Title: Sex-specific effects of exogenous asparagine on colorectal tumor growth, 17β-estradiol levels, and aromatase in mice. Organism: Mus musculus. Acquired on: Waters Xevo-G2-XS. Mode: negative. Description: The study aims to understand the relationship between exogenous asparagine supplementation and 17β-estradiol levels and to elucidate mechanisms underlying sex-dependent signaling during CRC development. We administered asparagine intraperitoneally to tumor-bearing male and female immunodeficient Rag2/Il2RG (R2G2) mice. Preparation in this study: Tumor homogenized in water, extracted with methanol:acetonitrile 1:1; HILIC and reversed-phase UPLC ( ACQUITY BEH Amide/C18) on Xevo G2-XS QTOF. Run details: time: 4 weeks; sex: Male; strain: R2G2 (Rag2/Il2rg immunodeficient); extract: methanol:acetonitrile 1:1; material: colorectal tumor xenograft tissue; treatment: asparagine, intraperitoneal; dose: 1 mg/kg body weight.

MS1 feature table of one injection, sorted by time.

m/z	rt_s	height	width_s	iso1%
902.596	79	1.4e3	20	-
718.534	79	1.3e3	13	-
192.015	79	1.3e3	8	-
881.528	79	1.3e3	5	-
967.554	79	1.1e3	7	-
100.986	79	1.1e3	13	-
397.224	79	1.1e3	17	-
760.521	80	1.9e3	13	-
860.588	80	1.7e3	14	-
238.038	80	1.6e3	3	-
983.793	80	1.2e3	3	-
818.510	80	1.2e3	3	-
378.047	80	1.1e3	13	-
491.311	80	1.1e3	16	-
300.037	80	1.1e3	18	-
127.997	80	4.3e3	14	-
279.992	80	2.9e3	8	-
828.650	80	2.1e3	7	-
866.668	80	2.0e3	8	-
853.657	80	1.9e3	14	-
763.533	80	1.7e3	5	-
715.488	80	1.7e3	5	-
812.597	80	1.6e3	3	-
210.155	80	1.3e3	18	-
846.646	80	1.2e3	5	61
714.491	80	1.1e3	3	-
207.007	80	9.9e3	15	9
870.695	80	3.9e3	10	-
285.203	80	2.0e3	6	-
763.544	80	1.7e3	5	-
832.495	80	1.4e3	10	-
894.668	80	1.1e3	8	-
980.765	81	4.4e3	25	-
759.517	81	3.9e3	16	-
315.252	81	3.1e3	14	-
243.196	81	2.7e3	5	-
806.646	81	2.7e3	13	51
842.666	81	1.6e3	12	66
966.550	81	1.6e3	8	-
807.643	81	1.2e3	3	-
254.148	81	1.2e3	3	-
209.152	81	8.0e3	19	-
778.550	81	5.1e3	14	-
852.652	81	3.4e3	22	-
743.500	81	9.6e3	12	-
741.516	81	6.9e3	14	-
868.684	81	6.5e3	18	-
179.995	81	6.4e3	16	-
228.049	81	3.6e3	10	-
739.502	81	3.4e3	4	-
257.077	81	2.9e3	5	-
886.603	81	2.6e3	13	-
922.702	81	2.1e3	8	60
873.677	81	1.7e3	9	63
780.524	81	1.6e3	14	-
892.645	81	1.5e3	8	-
485.266	81	1.4e3	11	-
782.645	81	1.4e3	6	-
734.528	81	1.3e3	3	-
775.700	81	1.2e3	5	-
832.614	81	1.2e3	14	-
903.597	81	1.1e3	21	-
171.100	82	1.1e4	16	-
248.971	82	9.0e3	94	-
809.666	82	3.2e3	19	-
871.671	82	2.8e3	6	-
199.131	82	2.0e3	3	-
866.672	82	1.9e3	3	-
220.026	82	1.3e3	9	-
762.537	82	3.6e3	6	-
920.690	82	3.1e3	8	67
257.074	82	2.9e3	7	-
700.562	82	2.9e3	5	-
733.499	82	2.1e3	23	-
201.147	82	1.8e3	15	-
696.536	82	1.7e3	2	-
750.517	82	8.3e3	36	-
461.265	82	7.7e3	26	26
253.143	82	6.6e3	13	-
810.675	82	4.3e3	13	48
717.472	82	2.6e3	25	-
760.582	82	2.4e3	13	-
830.599	82	1.6e3	9	-
815.501	82	1.6e3	11	-
817.509	82	1.4e3	3	-
829.658	82	1.3e3	5	-
280.496	82	1.1e3	6	-
869.686	83	3.5e3	17	-
803.572	83	2.1e3	21	-
584.526	83	1.5e3	4	-
748.671	83	1.4e3	6	-
867.669	83	1.3e3	18	-
716.512	83	1.5e3	2	-
840.655	83	1.3e3	10	-
702.530	83	1.7e3	4	-
881.521	83	1.2e3	5	-
827.641	83	1.1e3	11	-
918.665	84	1.4e3	2	-
696.543	84	1.3e3	4	-
262.049	84	1.1e3	5	-
884.535	84	1.3e3	13	-
948.687	84	1.1e3	2	-
934.530	85	2.7e3	13	-
257.077	85	2.3e3	5	-
961.554	85	1.9e3	15	-
885.528	85	1.2e3	3	-
265.143	85	3.4e3	2	-
701.524	85	2.2e3	6	-
959.546	85	1.3e3	3	-
297.025	85	2.0e3	5	-
892.639	85	1.4e3	2	-
914.548	85	2.4e3	12	-
279.996	85	2.1e3	3	-
355.039	85	1.2e3	2	-
382.053	86	6.4e3	9	-
933.523	86	4.8e3	13	-
350.025	86	3.1e3	10	-
364.997	86	2.2e3	11	-
861.573	86	2.1e3	8	-
944.659	86	2.0e3	11	-
828.646	86	1.9e3	4	-
1097.550	86	1.4e3	6	-
884.519	86	1.2e3	3	-
813.650	86	1.8e3	6	-
139.005	86	1.2e3	12	-
837.577	86	1.1e3	7	-
218.029	86	1.0e4	18	-
1075.566	86	6.0e3	10	-
909.527	86	4.1e3	11	-
946.679	86	2.5e3	5	-
985.145	86	1.3e3	7	-
1136.716	86	1.3e3	9	-
896.579	86	1.3e3	9	-
819.117	87	4.3e3	8	34
814.667	87	1.9e3	2	-
257.074	87	1.6e3	5	-
333.049	87	1.2e3	10	-
873.676	87	1.1e3	2	-
974.702	87	9.8e3	12	50
937.556	87	7.0e3	10	-
79.956	87	4.5e3	17	-
677.073	87	3.9e3	9	29
1077.569	87	1.5e3	10	48
907.515	87	1.5e3	3	-
280.235	87	1.3e3	5	-
970.674	87	3.8e3	11	-
983.145	87	3.3e3	6	38
351.021	87	2.6e3	10	-
883.519	87	2.4e3	10	-
1103.596	87	2.2e3	10	-
947.676	87	1.6e3	8	-
984.140	87	1.1e3	5	-
1005.125	87	1.1e3	5	-
908.546	87	1.1e3	6	-
864.589	88	6.1e3	7	40
329.039	88	2.8e3	10	-
535.030	88	1.6e3	10	-
779.512	88	1.4e3	2	-
713.492	88	1.4e3	6	-
935.539	88	4.5e3	11	-
977.718	88	1.9e3	8	-
885.523	88	1.2e3	4	-
965.587	88	1.1e3	10	-
860.570	89	4.2e3	25	58
812.651	89	3.6e3	15	-
328.044	89	3.5e3	9	-
1076.570	89	3.3e3	10	-
946.672	89	2.8e3	7	-
971.677	89	2.4e3	12	-
1026.608	89	1.5e3	10	-
945.662	89	1.3e3	10	-
959.548	89	1.2e3	3	-
1102.587	89	1.1e3	5	-
890.622	89	2.8e3	2	-
760.576	89	1.7e3	2	-
513.049	89	1.6e3	4	-
1118.617	89	1.2e3	2	-
978.594	89	1.1e3	8	-
205.026	89	5.0e3	15	-
1104.598	89	1.2e3	10	-
978.730	89	1.1e3	5	-
918.648	89	1.1e3	8	-
910.528	90	2.6e3	12	-
424.003	90	1.6e3	8	-
1101.581	90	1.5e3	9	-
955.599	90	1.3e3	7	-
1138.738	90	1.3e3	6	-
925.558	90	1.1e3	9	-
759.578	90	3.4e3	7	-
355.044	90	2.5e3	8	-
124.970	90	1.5e3	10	-
948.681	90	1.4e3	10	55
1118.625	90	1.2e3	4	-
938.563	91	4.4e3	12	-
728.529	91	1.5e3	4	-
723.477	91	1.4e3	6	-
1102.584	91	1.1e3	4	-
942.583	91	1.1e3	4	-
977.706	92	1.4e3	5	-
246.104	92	1.3e3	5	-
233.154	92	1.2e3	4	-
936.548	93	4.0e3	12	-
952.583	93	2.2e3	23	67
914.561	93	2.1e3	4	48
1100.570	93	1.3e3	3	-
956.613	93	2.2e3	7	56
959.539	93	1.3e3	10	84
872.674	93	1.3e3	2	-
405.107	94	2.4e3	10	-
885.534	94	1.2e3	3	-
814.658	94	1.7e3	11	-
962.564	94	1.3e3	20	66
896.575	94	1.3e3	6	-
954.599	94	2.7e3	19	73
700.528	95	4.3e3	13	-
928.583	95	2.6e3	13	60
840.650	95	1.3e3	5	-
982.622	95	1.2e3	6	-
219.043	95	1.1e3	3	-
814.670	95	1.8e3	5	-
982.643	95	1.2e3	3	-
783.650	95	1.1e3	2	-
717.468	95	2.4e3	18	-
826.639	95	2.3e3	8	-
872.697	95	1.6e3	2	-
797.528	96	2.9e3	15	-
960.746	96	1.6e3	3	-
902.587	96	1.5e3	3	-
843.528	96	1.4e3	2	-
436.255	96	1.3e3	18	-
857.685	96	4.8e3	16	-
829.658	96	1.7e3	8	-
409.234	96	1.5e3	14	-
666.597	96	1.2e3	2	-
129.018	96	3.0e3	21	-
797.536	96	2.9e3	7	-
937.564	96	1.6e3	5	-
166.015	96	1.6e3	15	-
228.049	96	1.4e3	5	-
215.163	97	6.4e3	16	-
225.991	97	5.9e3	16	-
181.048	97	4.3e3	8	-
280.050	97	4.1e3	9	-
542.190	97	2.9e3	7	-
701.513	97	2.5e3	3	-
497.321	97	2.4e3	8	-
763.529	97	2.2e3	2	-
696.539	97	2.0e3	4	46
966.784	97	2.0e3	5	-
578.335	97	1.6e3	7	-
768.542	97	1.3e3	3	-
1005.767	97	1.2e3	11	-
697.538	97	1.1e3	4	-
259.978	97	1.2e4	17	11
721.496	97	5.6e3	40	-
810.675	97	5.5e3	14	51
169.086	97	2.3e3	8	-
263.031	97	2.0e3	15	-
716.509	97	1.8e3	3	-
192.028	97	1.5e3	5	-
1054.775	97	1.3e3	4	-
821.530	97	1.3e3	6	-
337.235	97	1.3e3	10	-
437.266	97	1.2e4	25	23
719.484	97	1.2e4	24	-
758.576	97	1.1e4	8	-
741.511	97	9.3e3	12	-
432.132	97	8.3e3	10	21
808.662	97	7.5e3	10	46
210.983	97	6.0e3	14	-
870.695	97	4.9e3	11	62
487.191	97	4.6e3	7	29
890.631	97	4.4e3	7	-
648.627	97	3.5e3	13	46
593.169	97	3.4e3	8	29
325.182	97	3.1e3	70	-
944.715	97	2.9e3	7	69
1015.620	97	2.7e3	10	-
946.728	97	2.7e3	10	54
113.023	97	2.1e3	8	-
842.666	97	2.0e3	13	55
730.563	97	1.9e3	7	-
727.521	97	1.7e3	4	-
709.652	97	1.6e3	1	72
523.336	97	1.6e3	8	-
994.595	97	1.5e3	5	-
599.499	97	1.5e3	11	-
650.644	97	1.5e3	6	-
206.018	97	1.3e3	2	-
647.614	97	1.3e3	14	-
748.005	97	1.3e3	5	-
598.538	97	1.2e3	12	-
990.783	97	1.2e3	14	-
992.797	97	1.2e3	13	-
377.134	98	8.9e3	9	24
234.075	98	8.8e3	11	16
356.102	98	7.6e3	11	21
989.606	98	7.2e3	10	-
253.215	98	5.2e3	8	-
762.528	98	4.9e3	3	-
435.249	98	4.6e3	28	28
282.251	98	4.6e3	25	-
148.038	98	4.1e3	25	-
447.132	98	3.7e3	14	28
1017.634	98	3.1e3	9	67
199.168	98	2.7e3	17	-
227.200	98	2.6e3	18	-
1072.634	98	2.2e3	11	-
756.558	98	2.1e3	7	-
784.673	98	2.0e3	10	-
353.198	98	2.0e3	57	-
580.352	98	1.6e3	7	-
525.350	98	1.4e3	6	-
714.499	98	1.3e3	15	-
330.234	98	1.3e3	12	-
1014.784	98	1.2e3	13	-
521.318	98	1.1e3	3	-
834.601	98	5.8e3	7	-
476.276	98	5.4e3	19	30
852.603	98	4.0e3	2	-
799.545	98	3.2e3	24	-
280.235	98	2.7e3	6	-
782.652	98	2.5e3	11	-
474.261	98	2.2e3	18	-
301.099	98	2.2e3	11	-
552.319	98	2.1e3	10	-
287.219	98	1.7e3	16	-
693.467	98	1.6e3	17	-
453.184	98	1.3e3	8	-
483.169	98	1.3e3	5	-
968.638	98	1.2e3	1	-
429.221	98	1.2e3	5	-
873.689	98	1.2e3	3	-
930.591	98	1.2e3	4	-
680.618	98	1.1e3	3	-
967.783	98	1.1e3	8	-
248.077	98	3.3e3	32	-
828.651	98	3.1e3	12	-
716.520	98	2.0e3	5	-
843.537	98	1.4e3	12	-
1012.766	98	1.3e3	19	-
294.066	98	1.3e3	15	-
309.278	98	1.2e3	20	-
742.533	98	5.3e3	17	-
125.034	98	4.5e3	9	-
285.207	98	3.2e3	3	-
815.502	98	2.8e3	13	-
796.522	98	1.8e3	17	-
978.747	98	1.8e3	17	-
693.619	98	1.8e3	19	-
197.080	98	1.6e3	7	-
952.736	98	1.5e3	6	-
666.604	98	1.4e3	9	-
219.046	98	1.4e3	5	-
984.743	98	1.3e3	8	-
856.682	99	1.0e4	14	-
287.087	99	7.7e3	10	-
858.692	99	2.6e3	13	63
981.767	99	2.6e3	17	-
584.522	99	2.3e3	21	-
583.510	99	2.3e3	20	-
695.635	99	2.1e3	19	-
696.646	99	1.9e3	23	-
203.032	99	1.5e3	4	-
841.518	99	1.4e3	4	-
767.521	99	1.4e3	6	-
842.533	99	1.3e3	3	-
313.088	99	1.2e3	8	-
983.781	99	1.8e3	17	-
817.509	99	1.7e3	7	-
902.587	99	1.7e3	2	55
865.617	99	1.4e3	2	-
989.771	99	1.4e3	13	-
206.011	99	1.4e3	3	-
269.247	99	1.1e3	3	-
742.521	99	5.6e3	13	-
1014.615	99	3.8e3	10	-
1016.626	99	3.2e3	10	-
954.749	99	3.0e3	18	-
646.610	99	3.0e3	11	-
552.323	99	2.5e3	6	-
1071.633	99	2.4e3	4	-
763.531	99	2.2e3	2	-
966.781	99	2.1e3	13	-
298.077	99	1.9e3	11	-
1073.637	99	1.5e3	10	-
203.030	99	1.4e3	7	-
183.101	99	1.4e3	11	-
1074.658	99	1.3e3	7	-
650.638	99	1.2e3	4	-
397.224	99	1.2e3	18	-
345.226	99	1.1e3	6	-
329.231	100	6.6e3	14	-
990.611	100	5.7e3	11	51
280.050	100	4.6e3	3	-
297.082	100	4.2e3	12	-
159.100	100	3.7e3	9	-
506.286	100	3.7e3	8	-
1069.616	100	3.2e3	11	70
739.506	100	3.1e3	18	-
